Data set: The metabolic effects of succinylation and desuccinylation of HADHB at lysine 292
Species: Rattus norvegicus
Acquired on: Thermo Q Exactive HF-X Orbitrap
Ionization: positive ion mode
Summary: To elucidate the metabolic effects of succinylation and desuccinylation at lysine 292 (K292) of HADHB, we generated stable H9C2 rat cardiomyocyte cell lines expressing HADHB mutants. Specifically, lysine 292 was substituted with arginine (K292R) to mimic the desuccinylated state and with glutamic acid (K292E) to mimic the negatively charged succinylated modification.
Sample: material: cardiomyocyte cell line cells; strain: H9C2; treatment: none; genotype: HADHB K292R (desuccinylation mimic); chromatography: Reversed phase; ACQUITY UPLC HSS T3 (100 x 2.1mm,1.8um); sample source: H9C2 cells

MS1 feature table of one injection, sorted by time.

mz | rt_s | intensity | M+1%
436.801 | 51 | 3.6e6 | -
678.690 | 51 | 3.4e6 | -
217.006 | 51 | 3.4e6 | -
658.618 | 51 | 3.3e6 | -
165.013 | 51 | 3.2e6 | -
700.746 | 51 | 2.7e6 | -
124.938 | 51 | 1.6e6 | -
350.918 | 51 | 1.6e6 | -
718.573 | 51 | 1.3e6 | -
192.962 | 51 | 2.8e6 | -
492.763 | 51 | 2.4e6 | -
600.664 | 51 | 2.4e6 | -
261.130 | 51 | 1.9e6 | -
308.878 | 51 | 1.6e6 | -
310.875 | 51 | 1.6e6 | -
424.787 | 51 | 1.6e6 | -
156.964 | 51 | 1.3e6 | -
950.412 | 51 | 1.2e6 | -
702.541 | 51 | 1.1e6 | -
610.672 | 52 | 2.4e6 | -
360.788 | 52 | 1.8e6 | -
205.956 | 52 | 1.3e6 | -
469.100 | 52 | 1.3e6 | -
518.675 | 53 | 4.8e6 | -
436.736 | 53 | 4.1e6 | -
772.563 | 53 | 2.7e6 | -
201.089 | 53 | 2.3e6 | -
468.102 | 53 | 2.3e6 | -
496.737 | 53 | 2.2e6 | -
694.544 | 53 | 2.2e6 | -
828.531 | 53 | 1.6e6 | -
317.115 | 53 | 1.5e6 | -
96.926 | 53 | 1.3e6 | -
302.144 | 54 | 5.0e6 | -
436.780 | 54 | 2.0e6 | -
578.627 | 54 | 1.8e6 | -
550.605 | 54 | 5.5e6 | -
780.447 | 54 | 3.1e6 | -
508.625 | 54 | 3.0e6 | -
862.436 | 54 | 2.7e6 | -
470.694 | 54 | 2.6e6 | -
668.517 | 54 | 2.0e6 | -
534.649 | 54 | 1.8e6 | -
392.752 | 54 | 1.6e6 | -
441.298 | 54 | 1.6e6 | -
364.827 | 54 | 1.6e6 | -
216.881 | 54 | 1.5e6 | -
171.099 | 54 | 1.3e6 | -
447.839 | 54 | 1.2e6 | -
83.022 | 54 | 1.1e6 | -
364.916 | 54 | 9.9e5 | -
666.525 | 55 | 4.4e6 | -
350.985 | 55 | 3.4e6 | -
159.169 | 55 | 1.6e6 | -
492.692 | 55 | 1.6e6 | -
185.042 | 55 | 1.5e6 | -
188.175 | 56 | 3.7e6 | -
237.146 | 56 | 1.8e6 | -
352.983 | 56 | 1.2e6 | -
186.118 | 57 | 6.2e6 | -
466.920 | 57 | 5.3e6 | -
160.181 | 57 | 2.5e6 | -
150.014 | 57 | 2.4e6 | -
98.097 | 57 | 2.1e6 | -
199.095 | 57 | 1.4e6 | -
343.861 | 57 | 1.3e6 | -
89.507 | 57 | 9.7e6 | -
168.147 | 57 | 8.7e6 | -
200.766 | 57 | 8.1e6 | -
89.108 | 57 | 7.8e6 | -
164.008 | 57 | 5.8e6 | -
94.046 | 57 | 5.3e6 | -
90.527 | 57 | 4.0e6 | -
307.652 | 57 | 3.8e6 | -
277.063 | 57 | 3.4e6 | -
140.068 | 57 | 3.2e6 | -
156.077 | 57 | 3.2e6 | -
115.123 | 57 | 2.6e6 | -
172.181 | 57 | 2.5e6 | -
398.987 | 57 | 2.4e6 | -
181.028 | 57 | 2.4e6 | -
127.123 | 57 | 2.0e6 | -
299.044 | 57 | 1.6e6 | -
175.119 | 57 | 1.4e6 | -
221.988 | 57 | 1.4e6 | -
222.029 | 57 | 1.3e6 | -
106.050 | 58 | 6.1e6 | -
76.040 | 58 | 6.0e6 | -
85.089 | 58 | 6.0e6 | -
93.602 | 58 | 6.0e6 | -
403.028 | 58 | 3.8e6 | -
133.074 | 58 | 3.6e6 | -
104.071 | 58 | 3.6e6 | -
460.987 | 58 | 1.8e6 | -
213.983 | 58 | 1.1e6 | -
258.111 | 59 | 9.3e6 | -
126.022 | 59 | 8.4e6 | -
144.048 | 59 | 4.8e6 | -
311.983 | 59 | 2.6e6 | -
333.965 | 59 | 2.5e6 | -
289.944 | 59 | 2.0e6 | -
453.925 | 59 | 1.7e6 | -
436.781 | 59 | 1.6e6 | -
326.014 | 59 | 1.4e6 | -
178.008 | 59 | 1.2e6 | -
144.952 | 59 | 1.1e6 | -
364.830 | 59 | 9.0e5 | -
338.341 | 59 | 8.7e5 | -
170.042 | 60 | 4.1e6 | -
108.081 | 60 | 4.0e6 | -
322.861 | 60 | 3.3e6 | -
462.804 | 60 | 1.8e6 | -
440.825 | 60 | 1.7e6 | -
290.001 | 60 | 1.5e6 | -
420.823 | 60 | 1.2e6 | -
115.087 | 60 | 1.2e6 | -
323.011 | 60 | 1.1e6 | -
520.765 | 60 | 1.1e6 | -
582.766 | 60 | 1.0e6 | -
186.076 | 60 | 9.3e5 | -
484.787 | 60 | 6.9e5 | -
103.059 | 60 | 6.1e5 | -
131.011 | 60 | 9.7e6 | -
320.866 | 60 | 8.8e6 | -
240.926 | 60 | 7.6e6 | -
502.827 | 60 | 6.3e6 | -
404.848 | 60 | 5.6e6 | -
278.881 | 60 | 4.9e6 | -
100.989 | 60 | 3.6e6 | -
116.995 | 60 | 3.0e6 | -
336.839 | 60 | 1.8e6 | -
384.150 | 60 | 1.5e6 | -
198.097 | 60 | 1.1e6 | -
500.781 | 60 | 8.0e5 | -
556.743 | 60 | 7.3e5 | -
264.911 | 60 | 6.5e5 | -
478.780 | 60 | 6.0e5 | -
113.000 | 61 | 3.7e6 | -
498.782 | 61 | 1.3e6 | -
380.821 | 61 | 1.0e6 | -
256.899 | 61 | 8.6e5 | -
306.871 | 62 | 1.1e6 | -
187.065 | 62 | 8.7e5 | -
610.186 | 62 | 8.5e5 | -
366.140 | 62 | 8.4e5 | -
124.059 | 62 | 8.3e5 | -
116.107 | 62 | 7.2e5 | -
328.011 | 62 | 6.9e5 | -
196.069 | 62 | 6.2e5 | -
75.064 | 63 | 7.8e6 | -
96.045 | 63 | 1.1e6 | -
219.174 | 63 | 9.9e5 | -
183.081 | 63 | 7.9e6 | -
117.102 | 63 | 3.6e6 | -
99.044 | 63 | 2.9e6 | -
164.042 | 63 | 2.6e6 | -
107.086 | 63 | 2.3e6 | -
128.143 | 63 | 2.1e6 | -
129.103 | 63 | 2.0e6 | -
144.066 | 63 | 1.9e6 | -
164.136 | 63 | 1.8e6 | -
93.070 | 63 | 1.8e6 | -
143.034 | 63 | 1.8e6 | -
111.092 | 63 | 1.2e6 | -
108.045 | 63 | 1.1e6 | -
123.081 | 63 | 1.1e6 | -
205.086 | 63 | 1.1e6 | -
149.096 | 63 | 1.0e6 | -
115.095 | 63 | 9.8e5 | -
105.070 | 63 | 8.8e5 | -
185.154 | 63 | 8.5e5 | -
136.112 | 63 | 8.2e5 | -
536.165 | 63 | 7.4e5 | -
419.316 | 63 | 6.4e5 | -
127.039 | 64 | 9.6e6 | -
136.022 | 64 | 6.2e6 | -
139.112 | 64 | 4.5e6 | -
143.107 | 64 | 2.9e6 | -
110.060 | 64 | 2.9e6 | -
127.076 | 64 | 2.2e6 | -
235.170 | 64 | 2.1e6 | -
369.351 | 64 | 1.6e6 | -
520.140 | 64 | 1.6e6 | -
171.138 | 64 | 1.5e6 | -
152.016 | 64 | 1.1e6 | -
75.058 | 64 | 1.0e6 | -
192.160 | 64 | 9.4e5 | -
429.089 | 64 | 9.4e5 | -
181.122 | 64 | 9.3e5 | -
165.091 | 64 | 8.1e5 | -
133.065 | 64 | 7.3e5 | -
330.009 | 64 | 7.2e5 | -
667.174 | 64 | 7.0e5 | -
109.076 | 64 | 6.9e5 | -
145.050 | 65 | 7.8e6 | 7
204.123 | 65 | 7.1e6 | -
95.086 | 65 | 4.1e6 | -
113.060 | 65 | 3.0e6 | -
155.107 | 65 | 2.7e6 | -
113.096 | 65 | 1.2e6 | -
